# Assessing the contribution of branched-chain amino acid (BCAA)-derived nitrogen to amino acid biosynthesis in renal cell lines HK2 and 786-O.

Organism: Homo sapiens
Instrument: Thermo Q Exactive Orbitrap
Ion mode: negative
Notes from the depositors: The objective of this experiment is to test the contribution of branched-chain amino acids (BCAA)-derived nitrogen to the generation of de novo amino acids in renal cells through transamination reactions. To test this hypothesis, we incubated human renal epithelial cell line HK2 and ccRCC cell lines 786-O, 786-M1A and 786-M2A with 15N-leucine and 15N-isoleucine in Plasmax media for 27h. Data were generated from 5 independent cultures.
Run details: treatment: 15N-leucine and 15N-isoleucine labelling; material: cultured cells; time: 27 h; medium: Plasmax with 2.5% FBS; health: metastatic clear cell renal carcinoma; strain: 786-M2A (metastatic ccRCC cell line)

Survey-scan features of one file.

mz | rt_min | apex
523.818 | 17.45 | 2.0e5
188.912 | 17.45 | 1.4e5
122.981 | 17.45 | 1.4e5
166.934 | 17.45 | 1.2e5
122.953 | 17.45 | 1.1e5
147.962 | 17.45 | 1.1e5
394.849 | 17.47 | 9.0e5
168.972 | 17.47 | 8.9e5
311.890 | 17.47 | 6.1e5
314.918 | 17.47 | 5.6e5
560.816 | 17.47 | 5.2e5
228.894 | 17.47 | 4.9e5
224.915 | 17.47 | 4.2e5
370.871 | 17.47 | 3.8e5
399.883 | 17.47 | 2.7e5
334.922 | 17.47 | 2.4e5
162.947 | 17.47 | 1.7e5
134.972 | 17.47 | 1.4e5
306.921 | 17.47 | 1.4e5
162.952 | 17.49 | 8.6e5
666.279 | 17.49 | 7.2e5
344.876 | 17.49 | 6.9e5
99.006 | 17.49 | 5.6e5
145.978 | 17.49 | 5.1e5
643.795 | 17.49 | 5.1e5
82.973 | 17.49 | 4.8e5
739.256 | 17.49 | 3.8e5
359.891 | 17.49 | 3.7e5
124.983 | 17.49 | 2.9e5
556.804 | 17.49 | 2.8e5
495.840 | 17.49 | 2.7e5
576.800 | 17.49 | 2.7e5
83.726 | 17.49 | 2.5e5
142.982 | 17.49 | 1.5e5
101.013 | 17.49 | 7.9e4
601.804 | 17.51 | 8.9e5
291.894 | 17.51 | 8.6e5
84.990 | 17.51 | 7.4e5
696.776 | 17.51 | 7.3e5
454.350 | 17.51 | 6.3e5
686.275 | 17.51 | 5.6e5
164.977 | 17.51 | 5.5e5
211.952 | 17.51 | 4.8e5
621.813 | 17.51 | 4.6e5
230.946 | 17.51 | 4.5e5
100.982 | 17.51 | 4.2e5
588.834 | 17.51 | 3.5e5
100.996 | 17.51 | 3.3e5
690.273 | 17.51 | 3.2e5
330.879 | 17.51 | 3.1e5
290.931 | 17.51 | 2.8e5
710.270 | 17.51 | 1.4e5
286.889 | 17.51 | 1.2e5
157.086 | 17.51 | 1.1e5
109.986 | 17.51 | 7.8e4
489.852 | 17.53 | 8.8e5
303.908 | 17.53 | 8.0e5
707.768 | 17.53 | 6.4e5
633.292 | 17.53 | 5.6e5
555.823 | 17.53 | 5.3e5
719.260 | 17.53 | 5.2e5
383.888 | 17.53 | 4.6e5
503.823 | 17.53 | 3.9e5
508.847 | 17.53 | 3.8e5
683.438 | 17.53 | 3.6e5
165.972 | 17.53 | 3.2e5
180.970 | 17.53 | 2.6e5
580.310 | 17.53 | 2.2e5
227.947 | 17.53 | 1.3e5
191.949 | 17.53 | 1.1e5
568.831 | 17.56 | 7.5e5
450.840 | 17.56 | 5.6e5
408.882 | 17.56 | 5.6e5
334.916 | 17.56 | 5.5e5
295.404 | 17.56 | 5.0e5
381.878 | 17.56 | 4.5e5
674.796 | 17.56 | 4.3e5
388.886 | 17.56 | 4.2e5
293.919 | 17.56 | 4.1e5
355.900 | 17.56 | 3.9e5
574.818 | 17.56 | 3.7e5
128.980 | 17.56 | 3.7e5
187.955 | 17.56 | 3.5e5
431.867 | 17.56 | 3.4e5
537.830 | 17.56 | 3.3e5
436.843 | 17.56 | 2.8e5
420.863 | 17.56 | 2.6e5
138.998 | 17.56 | 2.5e5
100.219 | 17.56 | 2.4e5
340.908 | 17.56 | 2.4e5
470.836 | 17.56 | 2.3e5
610.823 | 17.56 | 1.4e5
205.965 | 17.56 | 1.3e5
354.924 | 17.56 | 1.1e5
661.787 | 17.56 | 1.1e5
91.996 | 17.56 | 8.7e4
162.967 | 17.58 | 8.8e5
168.961 | 17.58 | 5.5e5
183.983 | 17.58 | 3.8e5
462.867 | 17.58 | 3.6e5
